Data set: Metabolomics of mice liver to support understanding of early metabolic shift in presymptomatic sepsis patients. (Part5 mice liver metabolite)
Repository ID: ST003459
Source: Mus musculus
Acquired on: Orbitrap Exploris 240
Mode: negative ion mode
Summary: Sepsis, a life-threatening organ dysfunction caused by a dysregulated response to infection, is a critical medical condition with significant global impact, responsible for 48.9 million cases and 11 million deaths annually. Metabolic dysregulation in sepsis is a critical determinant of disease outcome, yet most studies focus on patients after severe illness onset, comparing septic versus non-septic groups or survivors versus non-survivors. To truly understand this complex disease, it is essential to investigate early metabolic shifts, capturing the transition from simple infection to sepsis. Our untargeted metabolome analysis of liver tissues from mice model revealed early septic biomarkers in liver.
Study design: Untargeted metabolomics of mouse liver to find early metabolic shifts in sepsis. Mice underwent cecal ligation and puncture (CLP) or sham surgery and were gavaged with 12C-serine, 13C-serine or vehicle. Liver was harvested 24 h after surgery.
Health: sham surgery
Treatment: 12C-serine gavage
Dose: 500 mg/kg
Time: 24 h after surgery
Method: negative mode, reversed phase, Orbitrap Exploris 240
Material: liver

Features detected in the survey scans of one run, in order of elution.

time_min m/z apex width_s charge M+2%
0.05 96.960 2.9e5 7 - -
0.10 136.910 5.3e4 7 - -
0.11 219.845 1.8e5 13 - -
0.13 203.886 1.3e5 13 - -
0.13 159.897 5.3e4 13 - -
0.14 221.842 1.3e5 13 - -
0.14 255.822 5.8e4 11 - -
0.16 195.811 6.7e4 11 - -
0.16 165.844 6.4e4 12 - -
0.16 257.819 5.0e4 10 - -
0.16 328.894 4.2e4 12 - -
0.16 230.843 3.8e4 11 - -
0.17 199.805 4.4e4 11 - -
0.18 161.850 2.0e5 11 - -
0.18 197.808 8.5e4 11 - -
0.18 171.879 4.0e4 12 - -
0.19 213.915 1.6e5 17 - -
0.19 189.871 1.1e5 12 - -
0.19 133.907 1.1e5 9 - -
0.19 136.910 6.5e4 6 - -
0.19 180.982 4.2e4 22 - -
0.20 163.847 1.8e5 12 - -
0.20 209.834 1.5e5 12 - -
0.20 148.879 8.4e4 13 - -
0.20 184.957 6.1e4 21 - -
0.20 228.846 6.0e4 12 - -
0.20 203.844 3.7e4 8 - -
0.21 122.894 5.2e4 16 - -
0.23 187.874 1.8e5 10 - -
0.23 123.902 1.6e5 15 - -
0.23 219.863 1.4e5 13 - -
0.23 169.925 1.0e5 16 - -
0.23 143.884 8.8e4 10 - -
0.23 123.878 8.5e4 11 - -
0.23 252.916 7.6e4 15 - -
0.23 145.881 5.1e4 12 - -
0.23 210.880 3.9e4 7 - -
0.24 155.909 4.9e4 10 - -
0.25 98.907 2.0e5 4 - -
0.25 91.912 9.3e4 15 - -
0.25 103.920 5.4e4 56 - -
0.25 237.930 4.1e4 52 - -
0.26 233.931 1.6e5 52 - -
0.26 143.935 1.5e5 49 - -
0.26 209.927 3.8e4 18 - -
0.27 657.716 8.2e4 9 - -
0.27 654.720 7.0e4 9 1 -
0.27 117.936 5.0e4 44 - -
0.27 509.797 4.6e4 11 - -
0.27 500.784 4.6e4 43 - -
0.27 87.925 3.9e4 54 - -
0.29 512.794 6.4e4 9 - -
0.29 142.947 5.2e4 35 - -
0.30 461.795 1.4e5 39 1 76
0.30 159.869 1.2e5 27 - -
0.30 274.859 9.0e4 45 - -
0.30 138.860 7.4e4 22 - -
0.30 330.887 7.2e4 9 - -
0.30 263.866 5.4e4 13 - -
0.30 168.946 4.2e4 25 - -
0.31 656.715 2.7e5 9 - -
0.31 348.859 2.5e5 44 - -
0.31 465.787 2.2e5 10 1 -
0.31 154.947 1.7e5 38 - -
0.31 102.934 1.3e5 19 - -
0.31 349.868 1.2e5 9 1 -
0.31 611.717 9.9e4 9 1 24
0.31 334.864 9.1e4 9 - -
0.31 121.913 8.7e4 9 - -
0.31 270.866 6.6e4 12 - -
0.31 188.941 6.5e4 19 - -
0.31 148.919 6.3e4 48 - -
0.31 321.872 5.3e4 11 - -
0.31 92.920 5.3e4 15 - -
0.31 343.870 4.0e4 22 - -
0.31 264.874 3.9e4 8 - -
0.31 339.838 3.9e4 14 - -
0.31 320.865 3.9e4 6 - -
0.32 511.793 2.8e5 10 - -
0.32 144.943 1.8e5 11 - -
0.32 494.790 1.6e5 11 1 50
0.32 362.875 1.1e5 9 1 -
0.32 232.931 7.2e4 36 - -
0.32 100.904 6.9e4 9 - -
0.32 340.854 5.9e4 9 - -
0.32 420.790 4.7e4 11 - -
0.32 525.808 4.2e4 12 - -
0.32 185.947 4.1e4 9 - -
0.32 658.716 3.8e4 9 - -
0.32 646.686 3.7e4 9 - -
0.33 307.856 2.4e5 32 - -
0.33 308.864 2.2e5 7 - -
0.33 100.905 1.1e5 10 - -
0.33 554.720 1.1e5 9 - -
0.33 197.940 1.1e5 40 - -
0.33 453.786 9.4e4 45 - -
0.33 482.790 9.3e4 10 1 63
0.33 188.933 8.8e4 14 - -
0.33 335.862 8.7e4 8 - -
0.33 138.907 8.1e4 10 - -
0.33 498.785 8.1e4 46 1 -
0.33 408.788 7.1e4 6 - -
0.33 207.919 6.9e4 9 - -
0.33 100.953 6.4e4 9 - -
0.33 189.932 6.3e4 15 - -
0.33 280.869 6.3e4 7 - -
0.33 203.906 5.8e4 10 - -
0.33 252.830 5.7e4 8 - -
0.33 316.870 5.7e4 7 - -
0.33 342.871 5.5e4 17 - -
0.33 556.719 5.3e4 9 - -
0.33 163.929 5.2e4 11 - -
0.33 172.938 4.8e4 28 - -
0.33 292.869 4.4e4 6 - -
0.33 161.884 4.0e4 22 - -
0.33 599.717 3.7e4 13 - -
0.34 326.830 2.8e5 9 1 33
0.34 136.910 2.6e5 14 - -
0.34 126.881 1.7e5 15 - -
0.34 416.797 1.2e5 14 1 -
0.34 182.897 1.2e5 14 - -
0.34 298.835 1.0e5 9 - -
0.34 210.885 8.0e4 28 - -
0.34 262.858 8.0e4 6 - -
0.34 316.801 6.7e4 9 - -
0.34 153.900 6.1e4 14 - -
0.34 349.836 6.0e4 6 - -
0.34 562.728 5.3e4 12 - -
0.34 406.768 3.9e4 17 - -
0.34 300.832 3.7e4 6 - -
0.36 196.941 1.2e5 41 - -
0.36 104.929 5.2e4 42 - -
0.37 178.880 7.0e4 28 - -
0.37 199.936 7.0e4 30 - -
0.37 159.887 6.0e4 17 - -
0.37 236.759 3.8e4 17 - -
0.38 170.941 2.8e5 51 - -
0.38 232.764 1.3e5 19 - -
0.38 234.761 1.2e5 17 - -
0.38 230.766 8.6e4 21 - -
0.38 193.877 4.3e4 12 - -
0.39 200.933 8.6e4 36 - -
0.39 255.770 4.1e4 19 - -
0.40 334.838 1.2e5 28 - -
0.43 418.796 3.8e4 24 - -
0.45 336.835 6.0e4 22 - -
0.47 172.830 7.4e4 14 - -
0.51 315.864 8.7e4 46 - -
0.70 187.874 2.1e5 33 - -
0.70 123.902 1.8e5 12 - -
0.70 129.936 1.8e5 8 - -
0.70 223.902 1.4e5 41 - -
0.70 100.934 1.4e5 13 - -
0.70 133.907 1.3e5 39 - -
0.70 226.900 7.7e4 36 - -
0.70 123.878 7.3e4 21 - -
0.70 173.926 7.2e4 18 - -
0.70 155.910 6.1e4 42 - -
0.70 242.887 5.8e4 32 - -
0.70 145.881 5.6e4 36 - -
0.70 85.947 4.6e4 7 - -
0.70 309.856 4.6e4 48 - -
0.70 151.897 4.3e4 39 - -
0.72 102.934 8.8e4 33 - -
0.75 129.867 1.3e5 33 - -
0.75 189.871 1.3e5 35 - -
0.75 213.873 9.4e4 28 - -
0.75 143.884 8.7e4 34 - -
0.75 352.853 6.9e4 51 - -
0.75 195.907 3.9e4 34 - -
0.76 199.899 2.2e5 42 - -
0.76 153.913 1.8e5 39 - -
0.76 219.863 1.7e5 33 - -
0.76 161.850 1.5e5 33 - -
0.76 255.822 5.0e4 25 - -
0.77 157.863 4.1e4 33 - -
0.78 209.834 1.2e5 33 - -
0.85 145.941 4.7e4 19 - -
0.86 123.902 1.8e5 20 - -
0.86 275.919 8.9e4 26 - -
0.86 210.879 4.5e4 15 - -
0.87 148.879 7.8e4 33 - -
0.87 141.913 4.6e4 33 - -
0.88 163.847 1.6e5 34 - -
0.90 238.875 1.1e5 32 - -
0.90 123.878 7.9e4 16 - -
0.90 293.885 7.1e4 23 - -
0.90 240.872 3.8e4 27 - -
0.90 283.856 3.8e4 12 - -
0.90 455.759 3.7e4 31 - -
0.91 215.926 4.2e4 6 - -
0.92 160.842 2.5e5 6 - -
0.92 162.839 2.3e5 6 - -
0.92 229.874 2.3e5 62 - -
0.92 126.881 1.7e5 7 - -
0.92 170.871 1.7e5 7 - -
0.92 172.868 1.1e5 7 - -
0.92 128.878 1.1e5 6 - -
0.92 231.871 8.6e4 60 - -
0.92 187.861 8.1e4 6 - -
0.92 183.848 6.8e4 6 - -
0.92 153.900 6.6e4 6 - -
0.92 197.890 5.7e4 6 - -
0.92 138.907 5.6e4 13 - -
0.92 212.882 5.4e4 6 - -
0.92 189.858 5.3e4 6 - -
0.92 248.887 4.7e4 5 - -
0.92 265.851 4.4e4 36 - -
0.92 185.845 4.3e4 6 - -
0.92 149.887 4.3e4 6 - -
0.92 193.877 4.1e4 11 - -
0.92 163.929 4.0e4 5 - -
0.93 160.893 4.4e4 47 - -
0.93 159.894 4.3e4 32 - -
0.93 238.858 4.1e4 6 - -
0.93 316.801 3.7e4 6 - -
0.94 219.845 1.8e5 36 - -
0.94 221.842 1.1e5 38 - -
0.94 164.836 8.2e4 6 - -
0.94 257.819 5.3e4 33 - -
0.95 228.846 5.3e4 21 - -
0.98 197.808 5.7e4 24 - -
0.98 165.844 4.7e4 20 - -
0.99 265.890 7.6e4 24 - -
0.99 246.965 4.7e4 23 - -
1.00 248.904 8.9e4 36 - -
1.01 163.941 2.8e5 51 - -
1.01 302.874 2.4e5 4 - -
1.01 402.917 2.1e5 2 - -
1.01 131.984 1.6e5 4 - -
1.01 294.880 1.5e5 4 1 45
1.01 434.867 1.3e5 4 - -
1.01 386.939 1.3e5 2 - -
1.01 320.886 1.2e5 4 - -
1.01 275.906 1.2e5 4 - -
1.01 418.891 1.1e5 4 - -
1.01 289.949 1.0e5 3 - -
1.01 314.900 9.7e4 2 - -
1.01 274.879 8.5e4 3 - -
1.01 276.876 8.5e4 2 1 43
1.01 303.913 8.3e4 7 - -
1.01 178.949 8.2e4 4 - -
1.01 205.936 6.3e4 9 - -
1.01 154.933 6.3e4 3 - -
1.01 312.916 5.8e4 4 - -
1.01 100.914 5.6e4 3 - -
1.01 420.889 5.5e4 2 - -
1.01 102.911 5.4e4 3 - -
1.01 102.989 4.8e4 3 - -
1.01 260.919 4.7e4 4 - -
1.01 161.926 4.3e4 54 - -
1.01 317.886 4.1e4 3 - -
1.01 307.908 3.9e4 3 - -
1.02 136.872 2.4e5 4 - -
1.02 179.936 1.8e5 52 - -
1.02 134.875 1.7e5 4 - -
1.02 180.862 1.2e5 4 - -
1.02 178.865 9.5e4 3 - -
1.02 144.904 8.1e4 3 - -
1.02 110.943 7.3e4 3 - -
1.02 188.894 6.6e4 3 - -
1.02 182.860 6.4e4 3 - -
1.02 138.869 5.8e4 4 - -
1.02 305.821 5.6e4 3 - -
1.02 138.871 5.3e4 3 - -
1.02 190.891 4.5e4 4 - -
1.02 450.840 4.4e4 4 - -
1.02 334.824 4.3e4 3 - -
1.02 112.940 4.0e4 3 - -
1.02 157.881 3.9e4 3 - -
1.02 156.930 3.7e4 3 - -
1.04 193.839 6.9e4 3 - -
1.04 140.868 4.7e4 3 - -
1.04 85.947 3.7e4 5 - -
1.04 191.842 3.7e4 3 - -
1.04 248.849 3.6e4 2 - -
1.06 84.991 8.2e4 4 - -
1.06 226.966 7.8e4 3 - -
1.07 145.098 2.6e5 3 - -
1.07 131.083 6.9e4 3 - -
1.07 192.929 6.4e4 3 - -
1.08 342.984 1.5e5 3 - -
1.08 196.894 1.0e5 3 - -
1.08 214.892 8.7e4 3 - -
1.08 327.010 8.3e4 3 - -
1.08 232.130 8.1e4 3 - -
1.10 176.936 1.3e5 3 - -
1.10 194.946 9.4e4 3 - -
1.11 140.012 1.6e5 3 - -
1.11 258.039 7.5e4 3 - -
1.12 127.870 2.7e5 2 - -
1.12 96.960 2.6e5 7 - -
1.12 289.033 2.3e5 3 - -
1.12 197.940 2.0e5 3 - -
1.12 74.025 1.8e5 3 - -
1.12 216.135 1.4e5 4 - -
1.12 171.006 1.4e5 3 - -
1.12 138.860 1.2e5 9 - -
1.12 203.087 1.2e5 3 - -
1.12 179.056 1.0e5 3 - -
1.12 260.125 7.4e4 5 - -
1.13 131.046 2.8e5 5 - -
1.13 271.004 2.3e5 3 - -
1.13 257.819 2.1e5 3 - -
1.13 225.061 1.6e5 3 - -
1.13 79.958 1.2e5 3 - -
1.13 215.869 1.1e5 3 - -
1.13 125.005 5.1e4 3 - -
1.14 176.817 1.9e5 2 - -
1.14 269.938 1.7e5 3 - -
1.14 180.813 1.5e5 2 - -
1.14 217.866 7.8e4 3 - -
1.15 251.913 2.5e5 3 - -
1.15 129.936 2.5e5 6 - -
1.15 142.944 2.5e5 4 - -
1.15 103.004 2.0e5 3 - -
1.15 209.030 1.9e5 3 - -
1.15 191.067 1.8e5 3 - -
1.15 210.910 1.1e5 3 - -
1.15 144.952 7.9e4 5 - -
1.15 88.040 7.2e4 5 - -
1.15 183.848 6.4e4 5 - -
1.15 141.957 5.4e4 3 - -
1.15 155.937 5.1e4 3 - -
1.15 144.924 4.5e4 5 - -
1.16 218.078 1.8e5 3 - -
1.16 177.913 1.6e5 3 - -
1.16 221.903 1.4e5 5 - -
1.16 205.035 1.3e5 3 - -
1.16 158.931 1.1e5 4 - -
1.16 310.941 1.0e5 3 - -
1.16 133.014 1.0e5 7 - -
1.16 108.013 8.1e4 3 - -
1.16 176.942 6.6e4 5 - -
1.16 100.934 6.3e4 9 - -
1.16 174.829 5.4e4 5 - -
1.16 246.146 4.4e4 3 - -
1.16 390.871 3.8e4 3 - -
1.17 161.057 2.6e5 3 - -
1.17 274.974 1.3e5 3 - -
1.17 201.052 1.1e5 3 - -
1.17 233.971 1.1e5 3 - -
1.17 299.919 1.1e5 3 - -
1.17 189.858 8.7e4 3 - -
1.18 270.935 1.9e5 3 - -
1.18 187.861 1.1e5 3 - -
1.18 268.964 6.1e4 3 - -
1.18 135.902 5.2e4 6 - -
1.19 74.025 2.6e5 3 - -
1.19 576.075 1.5e5 4 - -
1.19 101.024 1.1e5 9 - -
1.19 258.979 1.1e5 3 - -
1.19 159.030 7.0e4 4 - -
1.21 163.025 1.1e5 4 - -
1.21 131.083 1.1e5 3 - -
1.21 330.179 7.5e4 3 - -
1.22 75.009 2.8e5 3 - -
1.22 171.041 1.9e5 3 - -
1.22 314.984 7.1e4 5 - -
1.22 184.073 6.9e4 3 - -
1.22 97.030 5.6e4 3 - -
1.23 87.009 2.9e5 5 - -
1.23 85.030 2.8e5 4 - -
1.23 246.073 2.6e5 3 - -
1.23 382.104 2.6e5 3 - -
1.23 245.971 2.5e5 3 - -
1.23 277.033 2.2e5 3 - -
1.23 424.032 2.2e5 3 - -
1.23 300.040 2.1e5 3 - -
1.23 370.026 1.8e5 3 - -
1.23 300.049 1.6e5 3 - -
1.23 211.001 1.5e5 3 - -
1.23 326.110 1.5e5 3 - -
1.23 274.141 1.4e5 5 - -
1.23 487.000 1.3e5 3 - -
1.23 201.071 1.2e5 4 - -
1.23 333.060 1.1e5 3 - -
1.23 343.995 8.9e4 4 - -
1.23 343.015 8.2e4 3 - -
1.23 484.999 7.1e4 3 - -
1.23 203.074 7.0e4 5 - -
1.23 171.947 6.6e4 8 - -
1.23 286.989 6.4e4 5 - -
1.23 481.001 5.9e4 3 - -
1.23 83.014 5.2e4 4 - -
1.23 73.030 5.0e4 3 - -
1.24 259.105 2.6e5 3 - -
1.24 273.979 2.3e5 3 - -
1.24 135.030 2.2e5 5 - -
1.24 181.072 1.6e5 4 - -
1.24 95.014 1.3e5 3 - -
1.24 217.048 9.9e4 3 - -
1.24 125.024 9.8e4 4 - -
1.24 362.875 9.3e4 13 1 -
1.24 167.952 9.3e4 3 - -
1.24 316.017 7.6e4 3 - -
1.24 304.071 7.2e4 5 - -
1.24 278.981 7.0e4 3 - -
1.24 158.939 6.8e4 5 - -
1.24 228.799 5.1e4 3 - -
